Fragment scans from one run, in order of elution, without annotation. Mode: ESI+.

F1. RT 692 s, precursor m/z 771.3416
strong (>30%): 158.961 171.139 213.167 226.950 227.087 227.954 339.282 362.929 430.911 447.242 498.897 501.384 521.266 566.891 634.886 739.499 768.591 769.497

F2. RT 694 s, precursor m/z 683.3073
strong (>30%): 145.100 161.073 215.144 226.950 239.092 243.944 357.069 415.229 419.224 471.109 613.347 615.373 636.264 643.330 679.479 680.486 681.394 681.475

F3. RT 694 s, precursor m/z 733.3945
strong (>30%): 109.106 158.964 226.947 265.953 430.913 482.274 631.505 720.512 729.449 730.489 730.570 731.520
medium (5-30%): 111.081 362.924 378.187 431.924 464.275 731.400

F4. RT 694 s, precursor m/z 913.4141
strong (>30%): 173.032 226.952 227.961 270.983 273.215 469.331 469.361 473.175 714.819 842.529 910.727 911.553 911.620
medium (5-30%): 265.963 460.228 522.315 522.353 751.532

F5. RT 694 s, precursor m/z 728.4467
strong (>30%): 219.205 231.087 263.179 303.143 344.326 401.258 409.274 419.224 513.392 563.469 685.431 686.439 686.745 698.489 725.555 725.597 726.469 726.552

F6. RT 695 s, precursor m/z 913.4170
strong (>30%): 226.989 318.205 497.296 568.497 616.331 657.348 659.355 660.366 661.355 722.539 773.537 773.673 869.544 909.595 910.923 911.530 911.543 911.855

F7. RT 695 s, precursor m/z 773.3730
strong (>30%): 226.949 430.912 497.312 771.493
medium (5-30%): 155.109 158.963 268.151 342.232 411.285 427.289 494.273 498.903 517.284 547.325 566.881 702.879 770.535 770.583

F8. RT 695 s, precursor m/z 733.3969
strong (>30%): 226.954 699.495 731.516
medium (5-30%): 225.056 263.179 275.090 291.200 393.284 448.257 469.295 517.326 526.445 669.443 689.444 713.528 729.514 729.581 731.430

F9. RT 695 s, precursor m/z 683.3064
strong (>30%): 132.982 135.104 223.129 226.944 259.080 259.208 269.130 283.258 358.228 362.931 430.945 496.363 580.856 598.345 645.496 670.960 679.474 681.518

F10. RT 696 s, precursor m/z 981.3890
strong (>30%): 913.588 914.586 915.585
medium (5-30%): 226.948 297.907 333.073 364.063 431.350 435.193 550.513 773.512 775.519 853.446 916.603 931.561 935.551 936.572 979.777

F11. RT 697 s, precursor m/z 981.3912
strong (>30%): 913.579 914.582
medium (5-30%): 137.125 252.065 438.497 461.117 464.269 500.131 660.365 700.462 774.511 798.860 885.565 914.332 915.590 916.608 935.555 979.598

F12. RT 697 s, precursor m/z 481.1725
strong (>30%): 441.301
medium (5-30%): 107.963 167.138 195.057 214.073 229.236 249.154 258.032 261.132 298.163 326.657 413.190 414.267 421.323 442.293 478.273 478.774 479.366

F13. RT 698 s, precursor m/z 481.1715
strong (>30%): 441.295 442.296 479.248
medium (5-30%): 150.025 175.954 215.117 226.251 240.255 269.295 342.263 381.820 411.222 411.307 435.253 461.358 478.306 478.729 479.335

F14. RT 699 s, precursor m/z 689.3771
strong (>30%): 145.102 200.953 203.085 214.147 243.173 250.179 273.701 333.340 418.892 436.208 469.937 481.306 651.915 685.472 686.471 686.667 687.377 689.385

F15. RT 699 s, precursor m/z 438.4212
strong (>30%): 133.097 147.116 154.097 165.013 165.052 173.022 186.220 214.254 215.261 265.963 305.156 371.164 435.220 435.280 436.231

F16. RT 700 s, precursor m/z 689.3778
strong (>30%): 190.093 277.037 287.153 301.161 431.928 433.207 434.276 594.385 623.097 667.120 671.542 685.388 685.426 685.470 686.436 686.949 687.501 687.568

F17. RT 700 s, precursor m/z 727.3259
strong (>30%): 136.117 164.074 175.069 196.104 313.266 329.208 359.257 522.944 615.444 657.368 669.489 670.490 685.432 685.447 686.444 686.499 723.517 725.451

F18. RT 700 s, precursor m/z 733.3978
strong (>30%): 158.961 430.913 729.502 730.510 731.521
medium (5-30%): 149.064 217.122 226.943 252.060 395.210 439.525 458.497 478.358 615.442 616.443 698.473 698.993 731.603

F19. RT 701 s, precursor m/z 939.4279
strong (>30%): 226.949 313.320 339.305 430.910 483.386 495.301 499.926 594.518 657.355 658.358 685.378 686.389 687.371 800.523 801.530 898.558 899.533 937.696

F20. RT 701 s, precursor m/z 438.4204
strong (>30%): 111.004 214.261 224.141 232.982 242.289 304.160 332.192 345.058 350.182 371.168 372.180 389.152 401.280 435.223 436.231 436.301 436.345 438.415

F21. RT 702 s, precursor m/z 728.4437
strong (>30%): 125.097 129.992 139.072 278.218 366.905 601.370 630.527 659.390 669.494 670.489 685.436 686.432 698.491 725.185 725.681 725.941 726.455 726.563

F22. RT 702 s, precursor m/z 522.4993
strong (>30%): 270.311 320.868 442.299 483.350 519.343 520.332 520.545
medium (5-30%): 177.108 189.164 205.085 266.967 372.744 380.397 386.858 411.189 440.152 481.462 506.576

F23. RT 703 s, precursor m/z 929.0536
strong (>30%): 223.061 267.001 285.005 343.013 355.068 356.070 371.098 373.097 429.103 430.094 445.111 446.122 467.325 504.107 799.546 859.524 883.466 926.260

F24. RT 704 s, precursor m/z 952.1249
strong (>30%): 158.961 313.185 358.038 430.084 430.914 433.078 434.064 467.112 469.096 541.117 542.120 543.108 671.348 929.141 947.579 948.192 948.596 949.176

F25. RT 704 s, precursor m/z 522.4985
strong (>30%): 133.087 152.146 179.109 204.082 216.929 228.209 270.313 284.283 292.289 455.258 472.464 484.349 488.338 507.558 519.226 519.312 520.313 520.550

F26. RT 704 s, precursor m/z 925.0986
strong (>30%): 281.051 355.066 356.066 371.100 429.082 445.120
medium (5-30%): 225.066 226.950 267.000 285.009 300.060 341.017 357.067 359.025 372.100 431.087 446.121 890.223

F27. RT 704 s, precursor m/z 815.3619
strong (>30%): 150.126 309.213 813.457 813.570 813.662
medium (5-30%): 207.140 270.974 300.221 345.237 347.158 362.165 384.929 401.261 595.804 751.482 811.535 813.501 813.786

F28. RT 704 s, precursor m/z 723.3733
strong (>30%): 189.097 217.123 237.215 285.235 379.187 413.303 469.272 495.296 685.431 686.434 721.500
medium (5-30%): 251.011 264.176 285.176 312.293 453.299 634.876 720.490

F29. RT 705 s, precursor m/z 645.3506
strong (>30%): 158.963 187.056 239.960 285.223 306.135 326.168 357.146 369.223 419.233 438.143 441.302 473.100 511.912 611.444 642.437 643.060 643.347 643.562

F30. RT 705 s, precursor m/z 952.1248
strong (>30%): 226.949 355.070 356.067 433.069 467.096 507.085 541.118 543.115 555.375 617.137 749.504 947.606 948.194 948.597 949.188 949.585 950.184 950.587

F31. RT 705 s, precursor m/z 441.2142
strong (>30%): 438.499 439.507
medium (5-30%): 186.218 197.196 213.084 214.259 218.106 242.298 271.145 287.161 304.969 329.185 371.152 437.463 438.071 438.238 439.274 441.213

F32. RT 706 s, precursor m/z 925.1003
strong (>30%): 355.065 371.099 429.088 445.115
medium (5-30%): 223.061 266.999 281.052 285.008 297.084 299.064 341.016 356.067 357.069 359.023 372.098 374.096 415.029 446.113

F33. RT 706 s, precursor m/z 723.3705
strong (>30%): 211.203 469.272 495.289 685.427 686.438 720.508 721.504
medium (5-30%): 99.044 191.138 293.140 297.894 319.105 413.310 470.272 592.747 671.501 720.569 721.592

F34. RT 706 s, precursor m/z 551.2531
strong (>30%): 136.081 265.962 298.344 481.256 492.556
medium (5-30%): 156.070 231.240 276.152 297.321 299.342 314.967 330.114 341.188 426.216 482.261 487.124 507.526 518.844

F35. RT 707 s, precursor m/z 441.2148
strong (>30%): 438.502 439.503
medium (5-30%): 172.109 189.016 199.144 275.142 287.240 299.159 304.974 351.201 363.200 371.164 399.252 406.705 438.236 439.246 439.309 439.339

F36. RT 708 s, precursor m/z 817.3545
strong (>30%): 495.292 749.518 750.524 815.513
medium (5-30%): 158.966 268.096 299.199 311.260 387.292 480.239 496.293 651.887 749.613 749.697 751.518 752.529 813.450 814.535

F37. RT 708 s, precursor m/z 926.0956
strong (>30%): 355.068 356.070 371.101 372.097 445.116 749.516
medium (5-30%): 223.062 267.002 285.014 297.079 341.014 342.019 357.066 359.027 374.094 446.118 923.868 924.277

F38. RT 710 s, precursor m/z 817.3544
strong (>30%): 749.515 750.520 815.517
medium (5-30%): 259.073 495.292 751.522 771.506
weak (<5%): 159.121 185.046 300.160 318.869 339.241 496.290 533.319 572.492 577.421 813.470 814.558

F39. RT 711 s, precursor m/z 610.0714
strong (>30%): 355.070 356.068
medium (5-30%): 149.044 221.084 225.042 239.095 266.999 268.991 281.051 285.008 299.061 357.067 358.065 359.027 371.103 400.985 593.157 607.424

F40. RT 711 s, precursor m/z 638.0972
strong (>30%): 226.950 283.261 362.929 430.909 569.330 634.445
medium (5-30%): 144.985 158.961 175.074 199.093 301.204 301.952 311.289 363.929 573.455 635.118 635.468 636.076

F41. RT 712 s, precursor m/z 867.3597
strong (>30%): 799.531 800.534
medium (5-30%): 150.136 226.949 259.070 362.929 394.973 438.497 444.352 456.838 475.320 497.307 498.314 801.537 802.527 864.239 864.703 865.623

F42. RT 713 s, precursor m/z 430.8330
strong (>30%): 226.952
medium (5-30%): 90.978 133.104 158.109 158.964 159.961 165.093 174.086 175.109 227.955 295.094 311.293 320.862 365.100 415.270 428.371 429.166 429.316

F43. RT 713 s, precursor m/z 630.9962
strong (>30%): 158.965 226.957 362.923 397.874 430.915 628.524
medium (5-30%): 123.942 133.088 174.932 353.218 359.876 445.330 542.425 548.266 584.564 627.955 628.412 629.415

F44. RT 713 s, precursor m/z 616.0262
strong (>30%): 149.045 281.052 355.072 356.069 357.065 358.069 612.171 613.184 613.344 614.180
medium (5-30%): 222.088 223.088 267.003 268.997 299.061 300.067 302.056 403.984

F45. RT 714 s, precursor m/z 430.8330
strong (>30%): 158.962 226.951 429.315
medium (5-30%): 177.109 186.103 205.122 206.106 210.078 218.131 221.080 227.954 245.086 362.186 374.274 428.247 428.310 429.177 429.277

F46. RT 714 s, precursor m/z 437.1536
strong (>30%): 149.024 173.027 173.113 175.014 184.889 204.771 211.078 212.241 232.095 300.962 342.987 367.320 371.163 374.255 434.281 435.143 435.172 435.282

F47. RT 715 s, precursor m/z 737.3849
strong (>30%): 226.951 259.205 265.962 362.947 430.911 439.244 566.902 569.308 589.420 589.455 687.486 703.500 705.503 721.504 721.563 733.546 734.860 735.573

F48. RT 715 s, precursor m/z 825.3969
strong (>30%): 150.131 226.951 523.324 524.326 525.324 543.296 544.312 554.283 759.524 822.497 822.570
medium (5-30%): 187.029 187.149 285.052 339.087 469.270 663.634 761.492

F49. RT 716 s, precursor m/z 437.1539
strong (>30%): 129.991 165.013 165.085 192.945 204.088 242.277 253.153 300.964 320.867 357.159 371.161 432.428 434.297 434.350 434.449 435.199 435.233 435.286

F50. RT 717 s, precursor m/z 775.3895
strong (>30%): 174.033 226.947 311.256 495.292 496.290 521.306 522.319 715.637 771.490 772.491 772.580 773.488 773.546
medium (5-30%): 165.141 201.072 267.161 522.301 771.593

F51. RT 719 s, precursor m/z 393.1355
strong (>30%): 150.131 158.966 175.098 197.978 226.946 332.231 346.311 347.193 351.149 390.215 390.253 391.112 391.279

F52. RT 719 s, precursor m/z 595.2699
strong (>30%): 123.106 193.156 226.953 263.118 268.303 391.899 445.384 451.092 525.290 538.594 593.397
medium (5-30%): 173.077 201.103 294.947 517.231 530.318 590.423 592.388

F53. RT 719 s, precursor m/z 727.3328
strong (>30%): 667.481 689.514 690.517
medium (5-30%): 135.116 209.041 226.959 419.278 467.337 478.871 611.369 647.511 671.686 685.427 687.429 723.493 724.493 725.481 725.625

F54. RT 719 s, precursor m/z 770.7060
strong (>30%): 226.953 227.958 362.925 430.909 431.916 498.903 566.886 702.854 767.437
medium (5-30%): 296.977 299.165 428.305 447.241 634.875 635.854 766.534 767.577 769.152

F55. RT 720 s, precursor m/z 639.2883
strong (>30%): 72.910 138.109 158.966 201.104 226.950 232.093 283.261 312.309 362.926 363.946 553.310 555.507 569.315 581.312 602.388 635.538 637.340 637.379

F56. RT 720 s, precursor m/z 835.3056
strong (>30%): 226.952
medium (5-30%): 173.086 217.093 291.211 362.922 395.252 419.302 477.273 551.336 566.888 581.238 581.327 634.864 634.903 702.863 771.515 798.409 831.556

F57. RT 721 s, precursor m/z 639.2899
strong (>30%): 158.968 165.005 199.090 200.953 226.949 232.095 284.300 309.281 338.137 344.266 362.977 365.955 370.859 572.059 598.349 607.431 636.410 637.355

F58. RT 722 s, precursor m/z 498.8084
strong (>30%): 226.951
medium (5-30%): 158.964 227.952 228.956 256.963 291.227 294.938 351.156 362.924 404.961 424.258 433.202 437.320 455.310 456.314 496.316 496.428 496.690

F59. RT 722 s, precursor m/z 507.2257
strong (>30%): 119.091 142.062 226.251 284.324 297.007 358.227 369.947 437.234 438.244 441.261 442.307 452.521 504.262 504.360 504.503 504.834 505.197 505.331

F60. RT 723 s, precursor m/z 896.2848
strong (>30%): 226.947 335.225 372.389 461.177 469.912 485.283 502.881 516.207 518.302 624.236 626.245 626.403 761.489 770.429 773.410 825.555 855.607 892.536

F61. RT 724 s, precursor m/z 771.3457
strong (>30%): 158.965 226.949 430.913 498.900 566.889 769.735
medium (5-30%): 165.164 362.928 364.895 391.116 432.921 469.920 634.876 767.521 768.522 768.561 769.503 769.596

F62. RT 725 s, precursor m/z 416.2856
strong (>30%): 151.076 152.081 191.105
medium (5-30%): 150.065 163.069 190.090 192.112 223.055 265.967 275.107 293.166 349.179 362.216 371.228 373.162 413.216 413.294 414.273

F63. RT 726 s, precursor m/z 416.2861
strong (>30%): 150.066 151.074
medium (5-30%): 94.076 135.071 137.137 149.062 152.082 158.074 163.071 205.120 221.142 346.167 350.273 371.231 405.839 413.228 413.266 414.307

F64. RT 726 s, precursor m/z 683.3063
strong (>30%): 150.127 191.117 221.077 243.127 250.114 257.184 372.708 375.242 411.192 430.907 455.228 491.215 592.644 657.380 664.479 680.502 681.444 681.492

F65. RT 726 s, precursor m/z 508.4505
strong (>30%): 144.074 206.995 213.167 256.266 287.807 300.964 421.216 421.876 437.246 439.141 441.299 442.322 464.408 469.327 492.477 505.193 505.845 506.307

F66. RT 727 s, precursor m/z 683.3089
strong (>30%): 150.128 226.950 274.321 295.103 376.268 378.906 379.914 401.268 506.851 613.332 647.488 679.387 679.475 680.472 681.369 681.397 681.412 681.477

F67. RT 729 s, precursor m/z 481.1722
strong (>30%): 173.078 195.134 227.954 243.930 254.135 257.128 281.174 311.225 337.125 346.139 369.043 389.207 392.185 393.159 417.293 438.342 439.274 441.296

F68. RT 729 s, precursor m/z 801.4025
strong (>30%): 118.124 226.951 265.958 339.280 430.912 519.287 523.325 524.335 799.538
medium (5-30%): 145.056 201.082 239.239 261.110 463.227 537.243 622.473 645.413 769.413

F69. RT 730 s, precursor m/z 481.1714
strong (>30%): 144.073 253.003 317.128 335.144 393.202 398.149 411.738 427.191 433.320 441.293 442.293 443.322 463.257 478.279
medium (5-30%): 314.166 396.131 397.141 448.448

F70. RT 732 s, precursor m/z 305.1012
strong (>30%): 153.102 182.117 193.086 265.138 303.138
medium (5-30%): 303.115

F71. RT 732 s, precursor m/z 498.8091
strong (>30%): 226.952
medium (5-30%): 158.961 175.018 196.055 227.952 229.070 273.214 294.937 362.921 384.176 415.292 455.308 461.239 462.269 463.273 495.564 496.240 496.839

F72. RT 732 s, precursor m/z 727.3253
strong (>30%): 270.978 310.173 644.888 685.427 686.433 702.849 723.428 723.497 724.523 725.406 725.536
medium (5-30%): 265.961 301.167 365.227 447.893 590.304 613.447 724.912

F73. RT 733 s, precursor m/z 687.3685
strong (>30%): 683.428 684.432 685.433
medium (5-30%): 173.078 283.260 383.283 393.206 408.913 417.919 419.230 526.492 615.360 619.469 623.345 669.606 683.549 685.335 685.559

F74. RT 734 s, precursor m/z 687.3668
strong (>30%): 226.878 683.224 684.223 685.222
medium (5-30%): 134.963 173.024 284.078 298.054 299.099 352.103 367.114 434.141 498.749 528.218 536.210 655.263 684.152 685.166

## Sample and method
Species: Cyanobacteria
Acquired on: maXis
Preparation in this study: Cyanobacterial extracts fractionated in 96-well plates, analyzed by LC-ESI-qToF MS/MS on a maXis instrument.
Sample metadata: method: LC-ESI-qToF MS/MS, maXis
Study: Cyanobacteria
Repository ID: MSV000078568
